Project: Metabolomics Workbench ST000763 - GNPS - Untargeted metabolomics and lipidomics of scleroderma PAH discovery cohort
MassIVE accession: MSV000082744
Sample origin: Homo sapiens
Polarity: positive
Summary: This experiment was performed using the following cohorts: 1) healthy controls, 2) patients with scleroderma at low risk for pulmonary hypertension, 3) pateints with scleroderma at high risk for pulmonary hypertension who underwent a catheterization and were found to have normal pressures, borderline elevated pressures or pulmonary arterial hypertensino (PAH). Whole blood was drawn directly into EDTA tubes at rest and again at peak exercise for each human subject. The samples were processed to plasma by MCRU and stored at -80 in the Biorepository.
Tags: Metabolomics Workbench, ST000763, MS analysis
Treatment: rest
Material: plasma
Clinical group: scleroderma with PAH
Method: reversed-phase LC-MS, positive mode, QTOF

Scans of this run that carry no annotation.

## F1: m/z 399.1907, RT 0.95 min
++++ (over 70%) | 343.1355,399.1934
+++ (30 to 70%) | 338.9683,287.0651
++ (10 to 30%) | 119.0850,235.1485,227.0496,256.9662,381.9708,299.1620
+ (up to 10%) | 279.0497,175.0138,83.0507,264.1286,133.1019,338.9444,207.1005,199.0755,185.0991,180.9766

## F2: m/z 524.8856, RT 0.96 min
++++ (over 70%) | 524.8860
++ (10 to 30%) | 322.9162,451.1567,93.0107
+ (up to 10%) | 320.9145,208.9491,98.9832,318.9172,169.0011,210.9581,320.9028,208.9600,320.9244,452.1614,110.9740

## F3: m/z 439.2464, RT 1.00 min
++++ (over 70%) | 119.0867
+++ (30 to 70%) | 214.9540,133.0633,261.1056
++ (10 to 30%) | 261.1188,83.0466
+ (up to 10%) | 173.1259,257.0011,100.1085,101.1200,83.0922,320.9253,305.1198

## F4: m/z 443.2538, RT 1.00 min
++++ (over 70%) | 443.2588
+++ (30 to 70%) | 398.2119
++ (10 to 30%) | 264.1326,59.0646,263.1364
+ (up to 10%) | 119.0857,281.1341,69.0350,100.1170

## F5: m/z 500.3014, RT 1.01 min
++++ (over 70%) | 359.2567,374.9605,100.1107
++ (10 to 30%) | 483.2112,93.0686,328.2690,483.2407,482.2701,101.1101,119.0896
+ (up to 10%) | 119.0819

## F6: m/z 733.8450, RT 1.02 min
++++ (over 70%) | 716.8210
++ (10 to 30%) | 733.8502,172.9759
+ (up to 10%) | 396.9094,284.9445,174.9746,394.9065,286.9395,282.9436,137.0006

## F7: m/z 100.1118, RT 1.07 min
++++ (over 70%) | 55.0581,83.0879
+++ (30 to 70%) | 100.1149
+ (up to 10%) | 53.0412

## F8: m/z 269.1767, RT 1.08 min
++++ (over 70%) | 100.9893,98.9845
+++ (30 to 70%) | 269.1783
++ (10 to 30%) | 213.1129,157.0515
+ (up to 10%) | 80.9772,155.0481,82.9772,212.1127,57.0747,156.0579

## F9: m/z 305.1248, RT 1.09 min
++++ (over 70%) | 305.1292
+ (up to 10%) | 157.0134

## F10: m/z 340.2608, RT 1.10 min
++++ (over 70%) | 74.0983
+++ (30 to 70%) | 340.2610
+ (up to 10%) | 211.1066

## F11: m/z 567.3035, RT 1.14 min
++++ (over 70%) | 301.1399
+++ (30 to 70%) | 567.3085,289.1548
+ (up to 10%) | 233.0900,447.1486,508.2572,507.1469

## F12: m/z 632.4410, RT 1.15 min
++++ (over 70%) | 366.2759
++ (10 to 30%) | 100.1129,267.1709
+ (up to 10%) | 211.1092,632.4424,155.0463

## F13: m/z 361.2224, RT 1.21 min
++++ (over 70%) | 240.9863,361.2195,185.0815
+++ (30 to 70%) | 129.0179,259.1537
++ (10 to 30%) | 163.0798,164.0801,111.0086,287.1640,139.0066,301.0332,301.0776,319.1918,301.1400
+ (up to 10%) | 98.9747,105.0362,88.1141,344.1515,59.0608,262.1544

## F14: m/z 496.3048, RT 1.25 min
++++ (over 70%) | 496.3067
+++ (30 to 70%) | 100.1125
++ (10 to 30%) | 397.2003
+ (up to 10%) | 119.0846,263.1272,83.0877,135.0807,478.3236,455.1461,133.0633,55.0563,185.0856

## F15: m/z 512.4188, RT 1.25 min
++++ (over 70%) | 512.4115
+++ (30 to 70%) | 327.2056,100.1117
++ (10 to 30%) | 495.3828,184.0736,477.3890,283.1696
+ (up to 10%) | 495.4058,177.1182,459.3849,119.0879,133.0599,104.1109,431.3911,133.0936,459.3615,309.1828,86.0972,184.1277,98.0949,89.0644

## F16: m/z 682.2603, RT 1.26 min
++++ (over 70%) | 682.2594
++ (10 to 30%) | 100.1130
+ (up to 10%) | 622.1728,583.2448,55.0611

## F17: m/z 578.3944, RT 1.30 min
++++ (over 70%) | 520.3389
++ (10 to 30%) | 184.0719,578.3895
+ (up to 10%) | 502.3274,104.1075

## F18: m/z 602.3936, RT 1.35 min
++++ (over 70%) | 544.3397
++ (10 to 30%) | 602.3870
+ (up to 10%) | 184.0730,526.3264,542.3174,104.1074

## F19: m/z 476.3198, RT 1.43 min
++++ (over 70%) | 476.3213,431.1757
+++ (30 to 70%) | 74.0979
++ (10 to 30%) | 435.1096
+ (up to 10%) | 420.2349,459.2773,310.1463,418.2278,223.0515,279.1156,88.1121

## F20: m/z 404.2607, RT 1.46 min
++++ (over 70%) | 129.0182,185.0804,330.1628,186.0837
+++ (30 to 70%) | 139.0027,260.1570,362.2241,157.0131,130.0217
++ (10 to 30%) | 274.1006,217.0335,140.0054,259.1539,329.1585,111.0070,158.0166,213.0758,273.0977,218.0367,214.0786,270.1415
+ (up to 10%) | 112.0107

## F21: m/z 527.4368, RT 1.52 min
++++ (over 70%) | 527.4323
++ (10 to 30%) | 509.2879,483.1822,59.0633,386.2844,184.0708,104.1067,178.1121,426.2101,125.1062
+ (up to 10%) | 510.3347,510.3166,494.3350,484.2633,482.2683,467.1513,300.2942,313.2696,163.0993,100.1154,502.2619,497.7708

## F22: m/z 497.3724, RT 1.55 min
++++ (over 70%) | 184.0732
+++ (30 to 70%) | 479.3332
++ (10 to 30%) | 185.0762,104.1070
+ (up to 10%) | 125.0000,105.1093,314.2765,86.0976,420.2517,166.0622,495.7623

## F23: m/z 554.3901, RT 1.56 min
++++ (over 70%) | 496.3394
++ (10 to 30%) | 184.0731,554.3920
+ (up to 10%) | 478.3301,104.1076

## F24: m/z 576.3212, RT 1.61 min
++++ (over 70%) | 435.1682,576.3200,477.2157
+++ (30 to 70%) | 229.0028
++ (10 to 30%) | 518.3195,183.0409,100.1126,379.1047
+ (up to 10%) | 559.2855,459.2502,165.0281,559.3141,412.1246

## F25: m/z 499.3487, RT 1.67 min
++++ (over 70%) | 499.3482
++ (10 to 30%) | 457.1497,184.0731
+ (up to 10%) | 186.0769,481.3349,185.0773,439.1720,373.9700,104.1088,250.9907,393.1856,105.1118,399.2497,124.9953,127.0004,187.0830,479.3306,187.0105,59.0643,100.1138,400.2563,199.0731

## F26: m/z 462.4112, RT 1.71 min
++++ (over 70%) | 462.4152
+++ (30 to 70%) | 445.1924
++ (10 to 30%) | 100.1123
+ (up to 10%) | 282.1842,389.1341,427.3087,223.0515,363.3043,379.2074,281.1801,434.1484,83.0874,445.1219,343.1960,429.0963,402.1468,279.1193,341.0073,389.1181,271.2082,159.0821,427.2922

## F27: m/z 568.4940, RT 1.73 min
++++ (over 70%) | 510.3548
+++ (30 to 70%) | 184.0729
++ (10 to 30%) | 568.4948
+ (up to 10%) | 100.1122,509.2655,492.3387,469.2597,469.3513,469.3831,550.3264,509.2427

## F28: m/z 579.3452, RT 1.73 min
++++ (over 70%) | 549.1562
+++ (30 to 70%) | 579.3456
++ (10 to 30%) | 117.0089,480.3008,279.1154,523.1069
+ (up to 10%) | 521.3439,519.2596,433.1519,436.1657,355.2177,458.2111,119.0842,577.4357,335.1823,339.2902,480.3177,492.2481,223.0493,229.0038,534.2911,492.2235

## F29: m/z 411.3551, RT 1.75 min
++++ (over 70%) | 411.3598
+++ (30 to 70%) | 100.1139
++ (10 to 30%) | 351.1863
+ (up to 10%) | 83.0859,55.0528,133.0659,169.0973,119.0849,154.0816

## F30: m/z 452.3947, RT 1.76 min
++++ (over 70%) | 452.3883
++ (10 to 30%) | 100.1117
+ (up to 10%) | 417.3293,239.1440,239.1571,317.1774,399.3261,435.1558,435.1728,435.3318,89.0585,133.0851,279.2285

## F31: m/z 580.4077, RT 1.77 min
++++ (over 70%) | 522.3556
++ (10 to 30%) | 580.4089,184.0736
+ (up to 10%) | 504.3454,104.1080

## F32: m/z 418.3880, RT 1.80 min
++++ (over 70%) | 418.3922
+++ (30 to 70%) | 100.1140
++ (10 to 30%) | 358.1713
+ (up to 10%) | 319.1900,345.2061,401.2142,377.1728,335.2033,83.0866,319.1704,195.1012,55.0560,335.1826,83.0953,88.0766,319.2085

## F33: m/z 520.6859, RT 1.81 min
++++ (over 70%) | 502.3275
+++ (30 to 70%) | 100.1137,461.2625,184.0719
++ (10 to 30%) | 104.1098,437.2012,503.4138,499.2866,184.0810,457.2050,124.9980
+ (up to 10%) | 86.0980,502.3947,83.0869

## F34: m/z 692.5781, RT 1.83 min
++++ (over 70%) | 692.5790
+++ (30 to 70%) | 552.3201
++ (10 to 30%) | 100.1130,634.4052
+ (up to 10%) | 184.0736,560.3019,228.2720,632.4167,485.2632,593.4593,575.4653,203.0094,674.4359,548.3394,632.4372,104.1090,398.0203,662.2824,228.2605,603.1690,593.3510,575.4455

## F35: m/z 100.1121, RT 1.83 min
++++ (over 70%) | 55.0579,83.0877
+++ (30 to 70%) | 100.1142
+ (up to 10%) | 53.0414

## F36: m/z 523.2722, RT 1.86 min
++++ (over 70%) | 523.2703
+++ (30 to 70%) | 184.0729,505.3493
++ (10 to 30%) | 59.0636,185.0757,104.1069
+ (up to 10%) | 359.1815,446.2828,124.9991,166.0649,86.0982,505.3853,258.1137,359.1694,505.3265,126.0035,450.1537

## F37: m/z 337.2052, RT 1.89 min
++++ (over 70%) | 319.1933
+++ (30 to 70%) | 320.2912
++ (10 to 30%) | 84.0829,279.0946,236.1377,170.9960,151.0051,151.1019,335.1473,238.1582,139.0076,100.1141,254.1526,142.0873,185.0089
+ (up to 10%) | 134.0358,320.2759,59.0626,239.0559,193.0529,156.9800,133.0865

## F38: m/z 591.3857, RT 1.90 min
++++ (over 70%) | 436.1725,591.3826
+++ (30 to 70%) | 435.1700
++ (10 to 30%) | 229.0055,492.2342
+ (up to 10%) | 183.0413,100.1129,491.2366,230.0077,380.1136,101.1146,379.1112,533.3535,147.0218,117.0118,184.0451

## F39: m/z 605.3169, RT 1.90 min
++++ (over 70%) | 325.2140
++ (10 to 30%) | 599.4260
+ (up to 10%) | 88.1153,319.1906,59.0618,518.2742,119.0852,101.1152,325.2444,74.0958

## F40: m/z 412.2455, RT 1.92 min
++++ (over 70%) | 100.1128
++ (10 to 30%) | 83.0853
+ (up to 10%) | 55.0550,59.0630

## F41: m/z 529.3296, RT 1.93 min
++++ (over 70%) | 529.3278
++ (10 to 30%) | 492.3415
+ (up to 10%) | 499.7967,104.1066,473.1406,328.1977,327.2975,133.0920,329.2098,327.2802,240.0956,492.2769,162.9484,329.2007,327.1970,286.9415,86.0953,59.0624,451.3090,366.1875

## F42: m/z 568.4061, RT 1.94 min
++++ (over 70%) | 510.3557
++ (10 to 30%) | 568.4063,184.0726
+ (up to 10%) | 492.3458,104.1086

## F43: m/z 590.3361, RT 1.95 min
++++ (over 70%) | 590.3315
+++ (30 to 70%) | 435.1686
++ (10 to 30%) | 229.0022,491.2367
+ (up to 10%) | 532.3365,183.0411,379.1085,100.1122,473.2604,88.1137,165.0320,147.0195,88.0762,503.2478,313.1211

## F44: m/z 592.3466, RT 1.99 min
++++ (over 70%) | 592.3419
++ (10 to 30%) | 495.0762,532.3354
+ (up to 10%) | 557.4596,536.1025,551.1146,104.1084,533.2751,536.0822,59.0641,532.1719,119.0871,473.2589,575.4646,479.0419,534.3361,100.1149,476.3087,531.2606,493.2156,176.9779,221.0119

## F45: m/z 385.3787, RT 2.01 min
++++ (over 70%) | 100.1136
+++ (30 to 70%) | 325.2130
++ (10 to 30%) | 385.3828,286.2682,258.2778
+ (up to 10%) | 83.0883,55.0566,59.0621,59.0711,88.1166,349.3007

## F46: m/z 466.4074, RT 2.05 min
++++ (over 70%) | 466.4118
++ (10 to 30%) | 449.3613,239.1497,431.3594
+ (up to 10%) | 413.3404,255.2311,403.3506,385.3313,133.0861,279.2259,389.3444,449.3349,89.0610,448.2999,431.3319,393.0916,403.3742,100.1099,395.3378,319.2589,95.0843,209.1519

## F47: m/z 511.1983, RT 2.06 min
++++ (over 70%) | 511.1990
+++ (30 to 70%) | 455.1354
++ (10 to 30%) | 184.0731,493.3472
+ (up to 10%) | 185.0780,104.1092,492.3421,492.3604,493.3312,455.1829

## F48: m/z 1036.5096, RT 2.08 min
++++ (over 70%) | 531.2755
+++ (30 to 70%) | 548.3018
++ (10 to 30%) | 1036.5092
+ (up to 10%) | 397.2027,119.0849,411.1803,307.1188

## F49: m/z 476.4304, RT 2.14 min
++++ (over 70%) | 476.4302
+++ (30 to 70%) | 296.1980
++ (10 to 30%) | 100.1126,295.1959,356.2217
+ (up to 10%) | 355.2114,416.2772,83.0874,377.3291,355.2514,314.2051,195.1224,55.0570,416.2462,459.2774,416.2280

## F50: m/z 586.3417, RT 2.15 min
++++ (over 70%) | 487.2372
+++ (30 to 70%) | 586.3425
++ (10 to 30%) | 235.1093,281.0710
+ (up to 10%) | 217.1002,100.1120,151.0494,551.4641

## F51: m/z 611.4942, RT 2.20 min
++++ (over 70%) | 295.1954,551.4368
+ (up to 10%) | 553.2562,355.2190,576.4675,524.3683

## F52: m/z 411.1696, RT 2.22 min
++++ (over 70%) | 327.0797,369.1282
++ (10 to 30%) | 310.1664,351.1996,310.1861
+ (up to 10%) | 308.1647,306.1357,133.0660,351.1794

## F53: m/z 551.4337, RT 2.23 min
++++ (over 70%) | 295.1961
+++ (30 to 70%) | 534.2859,551.4352
++ (10 to 30%) | 119.0871
+ (up to 10%) | 120.0901,400.2124,309.1288,238.1679,237.1678,184.0728,491.1509,399.2179,414.1945,413.1825,185.0819,133.0645,235.1493,236.1478,549.4878

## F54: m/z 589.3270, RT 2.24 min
++++ (over 70%) | 589.3293
++ (10 to 30%) | 59.0630
+ (up to 10%) | 531.2759

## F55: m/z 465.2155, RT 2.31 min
++++ (over 70%) | 235.1476,331.1454
+++ (30 to 70%) | 220.1251
++ (10 to 30%) | 237.1626,223.1504,361.2009
+ (up to 10%) | 119.0849,234.1376,281.1156,205.1060,299.1183,221.1358,345.2022,225.0651,131.0820,448.1365,313.1274,313.1474,293.3063,265.1204,251.1507

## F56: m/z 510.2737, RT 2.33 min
++++ (over 70%) | 510.2792
+++ (30 to 70%) | 331.1438,184.0725,235.1503
++ (10 to 30%) | 100.1136,492.3419
+ (up to 10%) | 220.1228,104.1098,237.1621,465.2310,225.0638,205.0945,223.1478,493.2868,83.0860,450.2349,251.1518,124.9986,162.1312,60.0843

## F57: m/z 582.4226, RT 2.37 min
++++ (over 70%) | 524.3715
++ (10 to 30%) | 582.4252,184.0732
+ (up to 10%) | 506.3615,104.1078

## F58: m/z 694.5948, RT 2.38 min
++++ (over 70%) | 694.5982,579.5317
++ (10 to 30%) | 100.1136,524.3669
+ (up to 10%) | 184.0750,506.3564,636.4501,634.4573,636.4244,634.3576,677.5067,634.4308,437.2057,692.2145,253.2496,55.0583

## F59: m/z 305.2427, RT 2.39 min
++++ (over 70%) | 305.2389
++ (10 to 30%) | 222.1617
+ (up to 10%) | 113.0601,175.0748,288.1634,263.1476,288.1382,114.0671,59.0658,179.0591,114.0607

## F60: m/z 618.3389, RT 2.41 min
++++ (over 70%) | 336.1890,531.2744
+++ (30 to 70%) | 559.1683
++ (10 to 30%) | 88.0783,119.0880,397.2041,411.1793,88.1148
+ (up to 10%) | 520.2844,263.1307,339.2530,601.3177,133.0644,104.1088

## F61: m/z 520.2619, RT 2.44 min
++++ (over 70%) | 377.0910,503.2312
+++ (30 to 70%) | 433.1563,520.2621
++ (10 to 30%) | 321.0324,147.0210
+ (up to 10%) | 447.1686,335.1730,184.0752,175.0154,459.2357

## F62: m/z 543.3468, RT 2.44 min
++++ (over 70%) | 543.3440
++ (10 to 30%) | 506.3499
+ (up to 10%) | 513.8109,484.2459,104.1086,162.9500,484.2555,459.2229,330.2142,423.2247,328.2078,329.1968,343.6687

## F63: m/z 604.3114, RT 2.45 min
++++ (over 70%) | 604.3151
++ (10 to 30%) | 321.2120
+ (up to 10%) | 322.2143,546.3639,487.2869,104.1065,470.2195,59.0636,74.1040
